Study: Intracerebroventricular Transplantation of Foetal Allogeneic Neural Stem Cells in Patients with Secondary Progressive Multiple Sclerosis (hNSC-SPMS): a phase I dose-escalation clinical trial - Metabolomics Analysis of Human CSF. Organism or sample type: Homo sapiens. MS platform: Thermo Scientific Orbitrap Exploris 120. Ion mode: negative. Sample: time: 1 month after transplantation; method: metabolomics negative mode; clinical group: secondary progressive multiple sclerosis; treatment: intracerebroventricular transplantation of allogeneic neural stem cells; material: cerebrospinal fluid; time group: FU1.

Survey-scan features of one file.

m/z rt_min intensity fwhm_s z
589.3361 2.94 2.3e5 4 1
166.9937 2.94 2.1e5 20 -
653.1437 2.94 2.1e5 3 1
931.1307 2.94 2.0e5 5 -
536.3808 2.94 2.0e5 4 -
726.1782 2.94 1.9e5 3 1
161.0456 2.94 1.5e5 24 -
509.0643 2.94 1.3e5 2 -
248.5817 2.94 1.3e5 5 -
633.0762 2.94 1.1e5 1 -
653.4589 2.94 1.0e5 6 -
869.1647 2.94 9.5e4 5 -
583.1375 2.94 8.5e4 3 -
507.0309 2.94 7.9e4 4 -
279.1635 2.94 7.9e4 6 -
659.0272 2.94 7.7e4 2 -
450.0435 2.94 7.6e4 2 -
857.0930 2.94 7.7e5 2 1
821.1165 2.94 5.0e5 2 -
822.1170 2.94 4.5e5 2 1
732.0669 2.94 3.6e5 2 1
801.1073 2.94 2.8e5 3 1
723.1077 2.94 2.7e5 1 1
884.1122 2.94 2.7e5 2 1
655.1224 2.94 2.2e5 1 1
805.1047 2.94 2.2e5 2 1
930.1337 2.94 2.1e5 5 -
631.0782 2.94 1.4e5 2 -
256.8463 2.94 1.3e5 4 -
523.0621 2.94 1.0e5 2 -
194.9058 2.94 9.9e4 4 -
134.0472 2.94 6.8e4 5 -
133.9918 2.94 6.7e4 6 -
255.0878 2.94 6.6e4 5 -
511.1083 2.95 7.9e5 1 1
535.1528 2.95 4.8e5 1 1
538.1276 2.95 1.3e5 1 -
504.1218 2.95 8.3e4 5 -
475.1317 2.95 1.4e6 1 1
240.0771 2.95 9.4e4 3 -
171.1391 2.95 6.6e4 6 -
391.3060 2.96 7.5e5 6 -
248.0800 2.96 3.5e5 23 -
101.0244 2.96 1.2e5 9 -
933.1291 2.96 7.9e4 4 1
158.8709 2.96 7.9e4 5 -
392.3173 2.96 6.6e4 6 -
132.8679 2.96 1.2e6 20 -
447.0640 2.96 3.3e5 6 1
136.8632 2.96 3.0e5 4 -
525.2012 2.96 9.9e4 6 -
298.1564 2.96 9.7e4 6 -
447.0817 2.96 9.2e4 3 -
74.9908 2.96 7.9e4 2 -
372.1202 2.96 7.3e4 5 -
870.1658 2.96 7.2e4 4 -
810.1633 2.96 7.0e4 2 -
425.1856 2.96 6.9e4 5 -
393.2960 2.96 6.3e4 6 -
929.1325 2.96 2.2e5 5 -
225.0077 2.96 1.0e5 6 -
240.0810 2.96 7.9e4 5 -
809.1628 2.96 7.8e4 2 -
424.0738 2.96 7.5e4 5 -
166.0405 2.97 6.5e5 3 -
126.9050 2.97 4.7e5 6 -
94.9808 2.97 1.7e5 18 -
932.1305 2.97 1.4e5 5 -
707.0765 2.97 1.1e5 3 -
463.0964 2.97 1.0e5 1 -
298.0512 2.97 9.9e4 4 -
118.9695 2.97 9.4e4 6 -
645.1303 2.97 8.2e4 6 -
445.0847 2.97 3.7e5 2 1
116.9725 2.97 2.5e5 7 -
576.1062 2.97 9.2e4 5 -
371.0659 2.98 1.3e6 2 -
748.1465 2.98 5.5e5 2 1
389.0766 2.98 3.3e5 2 1
372.0648 2.98 3.3e5 1 -
241.0390 2.98 2.1e5 2 -
315.0578 2.98 1.4e5 3 -
401.2908 2.98 1.4e5 3 -
519.1036 2.98 1.3e5 2 -
587.1068 2.98 1.2e5 1 -
167.0201 2.98 1.2e5 2 -
300.0258 2.98 1.2e5 3 -
507.0853 2.98 9.1e4 1 -
301.0233 2.98 8.9e4 2 -
731.1569 2.98 7.2e4 1 -
589.1037 2.98 7.2e4 2 -
732.1571 2.98 7.1e4 1 -
223.0823 2.98 7.0e4 3 -
160.9370 2.98 6.6e4 2 -
361.2594 2.98 6.3e4 4 -
585.5282 2.98 6.3e4 5 -
391.2621 2.98 6.3e5 2 1
366.2686 2.98 5.5e5 6 1
275.0543 2.98 4.5e5 6 -
209.0127 2.98 3.2e5 1 -
127.0013 2.98 1.5e5 7 -
431.0690 2.98 1.1e5 2 -
387.0972 2.98 9.2e4 2 -
671.1183 2.98 8.6e4 2 -
267.2329 2.99 5.2e5 3 1
597.5281 2.99 8.1e4 3 -
365.2185 2.99 3.8e5 6 -
797.1446 2.99 8.2e4 3 -
349.2359 2.99 6.5e4 3 -
149.0096 3.00 3.5e5 3 -
277.0514 3.00 2.0e5 6 -
293.1792 3.00 1.2e5 7 -
679.5470 3.00 9.2e4 3 -
343.1709 3.00 7.7e4 6 -
825.1422 3.00 7.0e4 2 -
806.1345 3.00 9.1e5 2 1
403.3065 3.00 6.2e5 2 1
734.0648 3.00 1.3e5 3 1
808.1582 3.00 1.3e5 3 -
669.2986 3.00 7.0e4 6 -
421.1484 3.00 6.7e4 6 -
789.1445 3.00 5.9e5 3 -
857.0930 3.00 5.0e5 4 1
379.2621 3.00 2.7e5 2 -
838.1609 3.00 1.6e5 4 1
795.1470 3.00 1.2e5 5 1
381.2591 3.00 1.1e5 1 -
653.0878 3.00 9.5e4 3 -
685.1153 3.01 1.0e6 4 1
821.1166 3.01 3.9e5 2 -
582.0501 3.01 6.5e4 2 -
126.9647 3.01 6.9e5 3 -
811.1424 3.01 5.1e5 3 1
136.8632 3.01 2.8e5 3 -
860.0911 3.01 2.3e5 4 -
579.0701 3.01 1.1e5 7 -
597.0991 3.01 1.0e5 3 -
790.1450 3.02 3.8e5 3 1
425.0710 3.02 1.2e5 16 -
603.0858 3.02 6.3e5 2 1
599.0601 3.02 3.1e5 2 1
437.0249 3.02 2.1e5 2 -
727.0744 3.02 1.8e5 1 -
93.0206 3.02 1.8e5 5 -
701.1648 3.02 1.7e5 2 -
114.9493 3.02 9.0e4 15 -
349.0551 3.02 9.0e4 7 -
147.0186 3.02 8.6e4 8 -
700.1456 3.02 7.0e4 2 -
509.0645 3.03 9.6e5 2 1
671.1541 3.03 6.7e5 2 1
539.0932 3.03 5.2e5 2 1
304.9642 3.03 4.3e5 1 -
725.1260 3.03 2.5e5 2 1
884.1123 3.03 2.2e5 4 1
453.0367 3.03 1.6e5 1 -
160.0377 3.03 1.6e5 13 -
82.9541 3.03 1.3e5 19 -
232.9247 3.03 9.8e4 2 -
467.0535 3.03 9.0e4 2 -
160.9115 3.03 7.1e4 2 -
160.9375 3.03 6.4e4 4 -
657.1387 3.03 9.4e5 2 1
68.9958 3.03 3.9e5 22 -
567.0878 3.03 2.9e5 2 -
732.1345 3.03 1.5e5 2 -
759.1701 3.03 6.8e4 3 -
745.1174 3.04 3.6e5 1 1
600.0782 3.04 1.9e5 3 1
670.1210 3.04 2.9e5 4 -
671.1181 3.04 2.7e5 3 -
655.0682 3.04 2.0e5 2 -
190.8847 3.04 8.1e4 10 -
822.1169 3.05 3.1e5 4 -
743.1936 3.05 1.1e5 3 -
815.1378 3.05 9.8e4 2 -
796.1478 3.05 7.8e4 1 -
315.0579 3.05 7.7e4 6 -
91.0221 3.05 6.3e5 6 -
661.1252 3.05 2.9e5 1 -
663.1222 3.05 2.1e5 1 -
341.2696 3.05 1.6e5 1 -
299.0442 3.05 1.6e5 5 -
917.0597 3.05 1.3e5 2 1
407.2656 3.05 6.9e4 4 -
707.0766 3.05 4.3e5 2 1
881.0833 3.05 2.1e5 3 1
919.0580 3.05 1.5e5 1 1
535.1530 3.05 1.5e5 2 -
734.0952 3.05 1.1e5 2 1
797.1449 3.05 8.6e4 2 -
365.0882 3.05 7.1e4 5 -
171.1391 3.05 7.1e4 7 -
581.0496 3.06 8.4e4 4 -
723.1078 3.06 1.2e6 3 1
669.1205 3.06 4.8e5 4 -
750.1267 3.06 3.8e5 3 1
116.9724 3.06 2.6e5 5 -
431.0326 3.06 1.7e5 4 -
465.1444 3.06 1.1e5 2 -
